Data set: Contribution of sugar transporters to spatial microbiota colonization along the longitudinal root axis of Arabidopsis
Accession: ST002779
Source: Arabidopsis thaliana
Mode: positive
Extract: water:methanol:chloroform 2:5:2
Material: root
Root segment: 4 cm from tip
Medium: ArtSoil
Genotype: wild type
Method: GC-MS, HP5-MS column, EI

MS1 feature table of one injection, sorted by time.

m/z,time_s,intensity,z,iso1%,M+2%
327.031,1325,9.2e3,-,-,-
156.011,1325,3.0e3,-,-,-
255.026,1326,3.1e3,-,-,-
207.164,1327,3.1e3,-,-,-
133.018,1329,6.5e3,-,-,-
133.052,1329,3.3e3,-,-,-
329.042,1329,3.1e3,-,-,-
207.167,1329,3.1e3,-,-,-
193.001,1330,4.1e3,-,-,-
218.120,1332,9.7e3,-,-,-
467.479,1332,7.0e3,1,47,-
129.075,1332,8.4e3,-,-,-
203.097,1332,3.4e3,-,-,-
133.021,1333,6.9e3,-,-,-
193.000,1334,3.8e3,-,-,-
327.037,1337,9.4e3,-,-,-
255.025,1337,3.3e3,-,-,-
217.099,1338,9.8e3,-,-,-
193.003,1338,3.7e3,-,-,-
450.242,1338,3.5e3,1,47,25
378.208,1338,4.5e3,-,-,-
193.000,1340,4.4e3,1,23,-
328.042,1341,3.2e3,-,-,-
343.046,1343,3.7e3,-,-,-
176.992,1344,3.7e3,-,-,-
193.000,1344,4.4e3,-,-,-
455.408,1345,3.1e3,-,-,-
327.038,1346,9.2e3,1,34,-
343.043,1346,4.1e3,-,-,-
369.134,1346,4.8e3,1,32,27
221.091,1347,1.2e4,1,27,14
295.112,1347,5.4e3,-,-,-
217.097,1347,7.0e3,-,-,-
193.000,1347,4.4e3,-,-,-
225.051,1349,3.1e3,-,-,-
327.040,1350,9.3e3,-,-,-
169.073,1351,4.7e3,-,-,-
361.179,1351,1.5e4,1,33,13
217.107,1351,1.4e4,-,-,-
228.114,1351,1.2e4,-,-,-
202.111,1351,7.6e3,-,-,-
227.107,1351,6.9e3,-,-,-
213.090,1351,5.1e3,1,24,-
191.096,1351,4.6e3,1,22,-
271.124,1351,4.1e3,1,28,-
218.111,1351,4.0e3,-,-,-
243.129,1351,3.8e3,1,29,-
229.116,1351,3.8e3,-,-,-
129.066,1351,9.7e3,-,-,-
133.019,1352,7.0e3,-,-,-
328.043,1352,3.1e3,-,-,-
207.119,1353,9.3e3,-,-,-
133.065,1353,6.6e3,-,-,-
119.088,1353,5.4e3,1,14,-
327.037,1353,9.7e3,-,-,-
193.002,1353,4.0e3,-,-,-
328.038,1355,3.2e3,-,-,-
255.025,1357,3.6e3,-,-,-
264.088,1357,4.3e3,-,-,-
169.073,1357,5.8e3,1,16,11
243.130,1357,4.5e3,-,-,-
361.178,1358,1.7e4,1,34,16
217.101,1358,1.7e4,-,-,-
155.065,1358,7.5e3,-,-,-
129.070,1358,5.4e3,-,-,-
218.109,1358,4.7e3,-,-,-
271.124,1358,3.9e3,1,30,-
130.069,1358,9.1e3,-,-,-
156.071,1358,5.7e3,-,-,-
133.050,1358,4.0e3,-,-,-
207.167,1359,3.1e3,-,-,-
329.043,1359,3.0e3,-,-,-
176.992,1360,3.6e3,-,-,-
346.098,1360,3.5e3,1,34,-
119.002,1362,3.4e3,-,-,-
328.043,1363,3.3e3,-,-,-
133.051,1364,3.7e3,-,-,-
403.048,1364,3.3e3,-,-,-
147.178,1365,3.6e3,-,-,-
295.112,1365,1.2e4,1,34,18
267.014,1365,1.0e4,-,-,-
401.002,1365,6.1e3,1,40,-
268.021,1365,3.1e3,-,-,-
299.079,1365,3.0e3,-,-,-
503.123,1365,1.8e4,1,49,39
369.132,1365,7.9e3,1,36,24
343.034,1365,6.6e3,-,-,-
193.001,1365,4.4e3,-,-,-
399.020,1365,3.2e3,1,38,-
415.052,1365,7.3e3,-,-,-
343.040,1365,6.0e3,1,29,-
225.050,1365,3.9e3,-,-,-
416.052,1365,3.5e3,-,-,-
281.204,1365,3.2e3,-,-,-
193.003,1365,4.0e3,-,-,-
207.165,1366,3.8e3,-,-,-
327.033,1367,9.1e3,-,-,-
69.072,1367,3.7e3,-,-,-
129.074,1367,3.7e3,-,-,-
470.410,1372,6.8e3,1,41,12
328.040,1374,3.4e3,-,-,-
403.054,1374,3.0e3,-,-,-
329.041,1374,3.3e3,-,-,-
343.046,1375,3.7e3,-,-,-
193.001,1375,4.4e3,-,-,-
255.025,1375,3.9e3,-,-,-
297.142,1375,2.1e4,1,27,12
343.042,1377,4.0e3,-,-,-
193.000,1378,4.0e3,-,-,-
482.409,1379,2.7e4,1,40,12
217.102,1380,5.6e3,-,-,-
297.142,1384,6.7e3,1,26,-
217.102,1384,5.1e3,-,-,-
193.002,1385,4.4e3,-,-,-
207.164,1385,3.2e3,-,-,-
328.041,1389,3.4e3,-,-,-
95.088,1390,2.4e4,1,13,-
145.105,1390,2.3e4,-,-,-
121.104,1390,2.1e4,1,17,-
105.072,1390,2.1e4,-,-,-
81.072,1390,2.0e4,1,13,-
107.088,1390,1.9e4,-,-,-
147.115,1390,1.9e4,-,-,-
255.217,1390,1.8e4,1,22,-
342.337,1390,1.6e4,-,-,-
161.136,1390,1.5e4,-,-,-
131.087,1390,1.4e4,-,-,-
457.399,1390,1.2e4,1,35,11
160.128,1390,1.2e4,-,-,-
163.152,1390,1.2e4,1,15,-
67.056,1390,1.1e4,1,10,-
135.119,1390,1.1e4,-,-,-
149.135,1390,1.1e4,1,16,-
173.137,1390,8.7e3,-,-,-
117.072,1390,7.8e3,-,-,-
97.103,1390,7.6e3,1,12,-
83.087,1390,7.1e3,1,13,-
217.200,1390,7.0e3,1,23,-
123.120,1390,6.7e3,-,-,-
155.092,1390,6.3e3,-,-,-
148.126,1390,6.2e3,-,-,-
157.104,1390,5.9e3,-,-,-
177.168,1390,5.8e3,1,17,-
201.169,1390,5.3e3,1,20,-
199.153,1390,4.9e3,-,-,-
106.078,1390,4.8e3,-,-,-
111.119,1390,4.7e3,1,14,-
134.111,1390,4.5e3,-,-,-
132.095,1390,4.4e3,-,-,-
85.103,1390,4.3e3,-,-,-
185.137,1390,4.2e3,-,-,-
108.094,1390,3.9e3,-,-,-
315.312,1390,3.8e3,1,32,-
229.200,1390,3.8e3,-,-,-
162.142,1390,3.7e3,-,-,-
144.096,1390,3.6e3,-,-,-
191.183,1390,3.4e3,-,-,-
187.153,1390,3.3e3,-,-,-
169.106,1390,3.1e3,-,-,-
119.088,1390,2.0e4,-,-,-
91.057,1390,1.8e4,-,-,-
159.121,1390,1.6e4,-,-,-
109.104,1390,1.4e4,1,12,-
93.072,1390,1.4e4,-,-,-
133.104,1390,1.4e4,-,-,-
261.265,1390,1.2e4,1,23,-
143.090,1390,1.2e4,-,-,-
213.170,1390,1.1e4,-,-,-
120.096,1390,9.1e3,-,-,-
69.071,1390,8.9e3,-,-,-
203.184,1390,7.8e3,1,21,-
71.087,1390,7.1e3,-,-,-
175.152,1390,6.1e3,1,18,-
341.329,1390,5.9e3,-,-,-
146.111,1390,5.9e3,-,-,-
215.184,1390,5.6e3,-,-,-
189.168,1390,5.5e3,1,20,-
259.249,1390,5.1e3,-,-,-
247.248,1390,4.5e3,-,-,-
233.233,1390,4.1e3,-,-,-
340.322,1390,3.8e3,-,-,-
137.135,1390,3.7e3,1,15,-
273.265,1390,3.7e3,-,-,-
289.296,1390,3.6e3,1,24,-
245.232,1390,3.4e3,1,25,-
260.256,1390,3.4e3,-,-,-
158.112,1390,3.4e3,-,-,-
115.058,1390,3.3e3,-,-,-
227.184,1390,3.2e3,-,-,-
92.062,1390,3.1e3,-,-,-
214.175,1390,3.1e3,-,-,-
354.336,1390,3.0e3,1,34,-
207.214,1390,3.0e3,-,-,-
171.121,1390,4.7e3,-,-,-
133.017,1391,7.7e3,-,-,-
258.125,1391,2.8e4,1,27,6
159.072,1391,1.0e4,1,20,-
243.111,1391,7.8e3,-,-,-
191.095,1391,4.9e3,1,20,-
169.074,1391,4.9e3,-,-,-
